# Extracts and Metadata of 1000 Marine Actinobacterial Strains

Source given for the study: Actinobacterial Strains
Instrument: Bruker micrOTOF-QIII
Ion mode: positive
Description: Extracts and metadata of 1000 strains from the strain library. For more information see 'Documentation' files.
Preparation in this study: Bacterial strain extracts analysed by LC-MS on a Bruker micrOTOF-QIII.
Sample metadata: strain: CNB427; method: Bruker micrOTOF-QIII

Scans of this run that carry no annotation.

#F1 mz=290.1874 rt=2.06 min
152.0780 [3]
167.0998 [9]
174.0977 [5]
230.1638 [24]
231.1498 [30]
232.1494 [4]
258.1602 [100]
259.1614 [19]
260.1409 [8]

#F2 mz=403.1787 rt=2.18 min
159.0848 [7]
170.0550 [21]
199.0812 [7]
201.0985 [6]
210.9849 [9]
217.0965 [18]
227.0780 [14]
229.0001 [6]
229.0956 [10]
244.1038 [16]
247.0106 [7]
255.0764 [48]
256.0795 [9]
257.0930 [100]
258.0951 [21]
261.1027 [35]
262.1026 [11]
272.1005 [6]
289.0977 [17]
358.1532 [54]
359.1572 [9]
386.1537 [18]

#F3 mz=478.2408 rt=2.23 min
334.1203 [5]
335.1300 [2]
349.1423 [6]
350.1499 [4]
373.1855 [2]
387.1711 [2]
401.1839 [4]
405.1934 [3]
416.1720 [2]
418.2074 [6]
430.1828 [3]
431.1839 [5]
432.1919 [29]
433.2004 [9]
434.2090 [2]
446.2075 [22]
447.2130 [15]
448.1925 [17]
449.1971 [5]
460.2209 [4]
463.2103 [3]
478.2342 [100]

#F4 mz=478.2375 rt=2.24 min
334.1202 [6]
335.1301 [3]
349.1439 [4]
350.1478 [3]
373.1790 [3]
401.1851 [5]
403.1750 [2]
404.1751 [2]
418.2057 [5]
422.1775 [3]
430.1870 [2]
431.1829 [6]
432.1913 [31]
433.2012 [9]
434.2051 [3]
446.2068 [24]
447.2116 [13]
448.1914 [21]
449.1984 [4]
450.2345 [3]
460.2182 [4]
478.2338 [100]

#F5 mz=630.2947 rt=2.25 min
262.1471 [1]
321.1903 [1]
324.1235 [1]
364.1644 [1]
410.1707 [1]
437.2144 [1]
466.2404 [1]
480.2260 [1]
481.2166 [1]
503.2275 [1]
531.2551 [2]
602.2945 [10]
603.2949 [4]
604.3013 [1]
613.7903 [1]
627.2820 [4]
627.7831 [4]
628.2836 [2]
628.7824 [1]
630.2903 [100]

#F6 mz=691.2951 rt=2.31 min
198.1205 [100]
199.1242 [9]
260.0711 [2]
416.1988 [7]
417.1964 [3]
430.2124 [8]
431.2161 [7]
432.2177 [2]
466.2242 [12]
467.2279 [5]
495.2454 [3]
509.2435 [2]
524.2646 [8]
525.2657 [2]
583.3381 [16]
584.3402 [5]
585.3506 [2]
588.2278 [5]
647.3011 [27]
648.3008 [13]
649.3044 [4]
691.2941 [12]

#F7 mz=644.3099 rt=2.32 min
276.1696 [1]
335.2035 [1]
348.6559 [1]
364.1590 [1]
420.1831 [1]
453.2480 [1]
465.2136 [1]
467.2165 [1]
480.2533 [1]
494.2356 [1]
495.2274 [1]
517.2429 [1]
531.2524 [1]
532.2572 [1]
558.2595 [1]
616.3099 [13]
617.3152 [7]
641.2956 [4]
641.7974 [5]
642.3022 [1]
642.8007 [1]
644.3054 [100]

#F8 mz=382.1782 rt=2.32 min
183.1452 [5]
187.0487 [7]
188.0535 [20]
189.0558 [4]
205.1278 [7]
228.0983 [4]
230.1072 [6]
257.1252 [11]
268.1082 [53]
269.1100 [14]
285.1138 [5]
296.1059 [6]
312.0954 [6]
313.1058 [100]
314.1080 [30]
340.6505 [4]
367.2273 [6]
382.1796 [14]

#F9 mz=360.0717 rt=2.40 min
233.1005 [5]
242.1095 [4]
251.1171 [5]
265.1088 [5]
276.1208 [5]
280.1150 [4]
289.1204 [5]
306.1356 [6]
314.1234 [4]
315.1375 [14]
323.6516 [21]
324.1480 [15]
329.1425 [8]
332.6558 [7]
338.1503 [20]
338.6521 [5]
346.6546 [100]
347.1538 [52]
347.6549 [17]
348.6557 [4]
355.6592 [21]
356.1525 [9]

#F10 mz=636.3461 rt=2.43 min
150.0854 [32]
169.1289 [25]
197.1255 [58]
233.1265 [13]
261.1229 [28]
277.1552 [22]
296.1981 [76]
297.2003 [13]
313.1554 [67]
314.1594 [15]
341.1509 [100]
342.1584 [18]
360.1929 [20]
431.2658 [12]
438.2025 [23]
459.2597 [22]
473.2758 [49]
474.2785 [15]
509.2751 [15]
537.2714 [60]
538.2733 [21]
636.3395 [14]

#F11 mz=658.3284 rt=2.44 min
290.1837 [1]
338.1505 [1]
346.6537 [1]
347.1546 [1]
349.2202 [1]
494.2723 [1]
508.2503 [1]
509.2428 [1]
531.2563 [2]
532.2612 [1]
558.2701 [1]
630.3273 [12]
631.3295 [5]
632.3309 [1]
641.3151 [1]
641.8175 [1]
642.3199 [1]
655.3141 [12]
655.8157 [17]
656.3154 [7]
656.8162 [2]
658.3239 [100]

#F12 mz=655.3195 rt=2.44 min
150.0849 [2]
290.1830 [3]
313.1561 [2]
338.1487 [3]
341.1511 [2]
346.6543 [6]
347.1532 [3]
421.7122 [2]
494.2731 [2]
508.2525 [4]
509.2460 [2]
531.2563 [8]
536.2489 [2]
568.2438 [2]
591.7787 [2]
592.2820 [2]
630.3267 [43]
631.3286 [6]
641.3168 [7]
641.8184 [5]
642.3183 [3]
655.3153 [100]

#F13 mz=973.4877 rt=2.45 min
385.1902 [2]
446.2065 [13]
447.2122 [2]
457.1842 [6]
458.1888 [2]
515.2654 [7]
516.2628 [2]
641.3197 [5]
641.8168 [4]
642.3206 [2]
642.8189 [2]
655.3152 [100]
655.8167 [79]
656.3180 [40]
656.8199 [11]
657.3132 [5]
657.8278 [2]
658.3226 [17]
658.8218 [1]
659.3210 [7]
660.3297 [2]
675.2950 [1]

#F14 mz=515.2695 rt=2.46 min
345.1656 [2]
355.1458 [2]
359.1774 [3]
370.1665 [2]
371.1742 [6]
372.1776 [2]
385.1917 [8]
386.1958 [8]
387.2015 [3]
399.1588 [1]
401.2023 [2]
403.1994 [2]
413.1749 [2]
414.1821 [26]
415.1844 [7]
428.1957 [2]
429.2051 [5]
430.2063 [2]
446.2089 [100]
447.2109 [31]
448.2137 [3]
498.2608 [4]

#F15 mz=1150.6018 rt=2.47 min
385.1967 [2]
446.2067 [19]
447.2064 [6]
515.2640 [13]
516.2637 [3]
636.3304 [3]
658.3253 [3]
659.3374 [1]
669.3389 [2]
669.8222 [2]
670.3314 [2]
672.3358 [100]
673.3376 [36]
674.3386 [8]

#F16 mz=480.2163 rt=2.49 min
220.1194 [11]
363.1215 [5]
376.1310 [6]
377.1348 [7]
378.1445 [5]
385.1893 [9]
392.1931 [5]
394.1391 [10]
401.1848 [17]
402.1982 [7]
403.1998 [6]
418.2098 [17]
419.2051 [7]
430.2112 [100]
431.2128 [25]
432.2041 [5]
434.2036 [8]
446.2062 [17]
447.2126 [17]
448.1924 [21]
449.1918 [6]
463.2073 [7]

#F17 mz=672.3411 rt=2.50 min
150.0844 [1]
169.1302 [1]
197.1205 [2]
296.1957 [2]
304.1955 [1]
347.1185 [1]
353.6616 [1]
375.1117 [2]
394.1604 [1]
410.1724 [1]
522.2568 [1]
523.2550 [1]
545.2684 [1]
558.2686 [1]
571.2347 [1]
644.3407 [10]
645.3449 [5]
669.3289 [3]
669.8332 [3]
670.3329 [1]
670.8348 [1]
672.3367 [100]

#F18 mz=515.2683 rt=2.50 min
303.1218 [2]
345.1663 [4]
355.1443 [3]
359.1723 [6]
370.1681 [4]
371.1716 [7]
385.1907 [7]
386.1932 [12]
387.2031 [3]
399.1584 [2]
401.2025 [2]
403.1973 [6]
414.1810 [32]
415.1888 [10]
428.1965 [4]
429.2030 [6]
430.2069 [3]
446.2068 [100]
447.2100 [32]
448.2139 [7]
498.2639 [5]
503.1472 [3]

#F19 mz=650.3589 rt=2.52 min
150.0841 [8]
183.1446 [4]
197.1279 [5]
211.1404 [9]
233.1274 [4]
261.1223 [5]
282.2199 [3]
310.2123 [15]
311.2117 [4]
313.1565 [20]
341.1514 [20]
342.1506 [4]
374.2047 [5]
438.1979 [6]
464.1623 [4]
464.6592 [4]
467.1674 [100]
468.1705 [37]
469.1782 [5]
487.2897 [13]
488.2917 [7]
551.2866 [9]

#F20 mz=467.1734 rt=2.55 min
240.1360 [6]
359.1736 [4]
362.2188 [5]
373.1915 [13]
374.1928 [5]
375.2043 [5]
378.1440 [4]
390.2142 [5]
401.1868 [12]
402.1874 [7]
414.1806 [7]
415.1871 [4]
418.2141 [7]
420.2269 [5]
432.1939 [7]
434.2049 [11]
446.2066 [19]
447.2105 [10]
448.2169 [3]
449.2273 [6]
464.2125 [8]
467.1698 [100]

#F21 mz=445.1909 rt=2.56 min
217.0961 [6]
303.1150 [5]
343.1467 [12]
344.1482 [5]
350.1505 [10]
358.1651 [7]
359.1756 [38]
360.1783 [8]
362.1154 [9]
369.1616 [10]
371.1701 [7]
377.1385 [21]
378.1437 [20]
386.1780 [7]
399.1569 [14]
401.1878 [33]
402.1931 [7]
414.1813 [100]
415.1841 [26]
428.1994 [6]
429.2042 [21]
430.2106 [7]

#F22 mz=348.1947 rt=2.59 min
169.0930 [4]
178.0591 [4]
193.0816 [4]
210.0867 [6]
213.1382 [4]
225.1096 [9]
231.1483 [10]
256.1442 [33]
257.1470 [2]
271.1394 [7]
284.1400 [25]
288.1735 [8]
316.1660 [100]
317.1702 [13]

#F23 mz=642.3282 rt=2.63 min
290.1822 [1]
349.2126 [1]
394.1733 [1]
492.2522 [1]
494.2673 [1]
515.2665 [3]
614.3328 [12]
615.3340 [5]
616.3311 [1]
642.3264 [100]

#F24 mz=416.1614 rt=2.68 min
240.0117 [10]
272.1019 [10]
285.1119 [8]
292.1088 [10]
320.1027 [58]
321.0994 [7]
330.0690 [9]
341.0796 [8]
342.0855 [23]
347.0881 [7]
358.0492 [28]
359.0465 [9]
360.0830 [10]
376.0561 [25]
376.1660 [57]
377.1705 [22]
394.0724 [22]
398.1446 [15]
412.0818 [29]
413.0892 [7]
414.1164 [11]
416.1560 [100]

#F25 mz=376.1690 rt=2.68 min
214.0653 [4]
227.0778 [3]
228.0780 [11]
229.0907 [6]
230.0554 [4]
242.0878 [11]
243.0712 [4]
244.1048 [5]
256.1047 [9]
257.1109 [12]
268.1076 [7]
270.0880 [29]
272.1024 [23]
273.0990 [4]
284.1063 [13]
285.1106 [45]
286.1124 [8]
292.1087 [4]
320.1039 [36]
321.1073 [9]
348.1632 [5]
376.1664 [100]

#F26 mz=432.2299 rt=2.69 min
165.0587 [8]
233.1279 [3]
345.1597 [2]
348.1357 [31]
349.1418 [6]
355.1500 [2]
357.1638 [3]
358.0482 [2]
362.1441 [3]
363.1564 [15]
364.1643 [5]
372.1821 [2]
385.1914 [13]
386.1951 [3]
387.2020 [6]
394.0748 [3]
400.1642 [5]
412.0822 [3]
414.1138 [2]
415.1865 [3]
430.2107 [13]
432.2287 [100]

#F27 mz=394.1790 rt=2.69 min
228.0841 [9]
229.1025 [5]
242.0870 [11]
246.0924 [6]
247.1082 [6]
256.1146 [9]
257.1143 [22]
258.1490 [9]
270.0869 [14]
272.1021 [10]
284.1053 [10]
285.1113 [31]
286.1135 [11]
288.0965 [8]
292.1100 [6]
303.1245 [10]
320.1073 [24]
348.1673 [25]
366.1805 [13]
376.1658 [100]
377.1676 [25]
394.1778 [38]

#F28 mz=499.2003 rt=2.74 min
269.0898 [4]
271.1037 [2]
430.1758 [5]
431.1797 [2]
444.1795 [2]
449.1498 [5]
450.1701 [2]
452.1702 [3]
458.1533 [4]
458.6575 [4]
460.2211 [5]
461.2253 [2]
464.1725 [4]
464.6743 [3]
467.1723 [5]
468.1887 [45]
469.1924 [11]
473.1789 [5]
473.6788 [2]
482.2029 [7]
483.2041 [3]
499.1954 [100]

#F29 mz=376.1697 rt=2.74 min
186.0875 [5]
212.0736 [5]
228.0784 [16]
229.0917 [9]
230.0553 [16]
242.0907 [11]
256.1058 [10]
268.1069 [8]
270.0871 [47]
271.0893 [5]
272.1042 [21]
284.1062 [18]
285.1104 [56]
320.1048 [59]
376.1675 [100]

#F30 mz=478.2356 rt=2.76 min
249.1213 [5]
292.1225 [13]
307.1450 [28]
308.1481 [5]
322.1672 [18]
368.1508 [6]
369.1573 [7]
383.1760 [10]
385.1591 [17]
386.1648 [5]
414.1799 [19]
415.1897 [12]
428.1954 [5]
429.2035 [8]
430.1783 [78]
431.1802 [20]
445.1985 [17]
446.2062 [19]
447.2085 [5]
460.2248 [100]
461.2278 [40]
462.2299 [6]
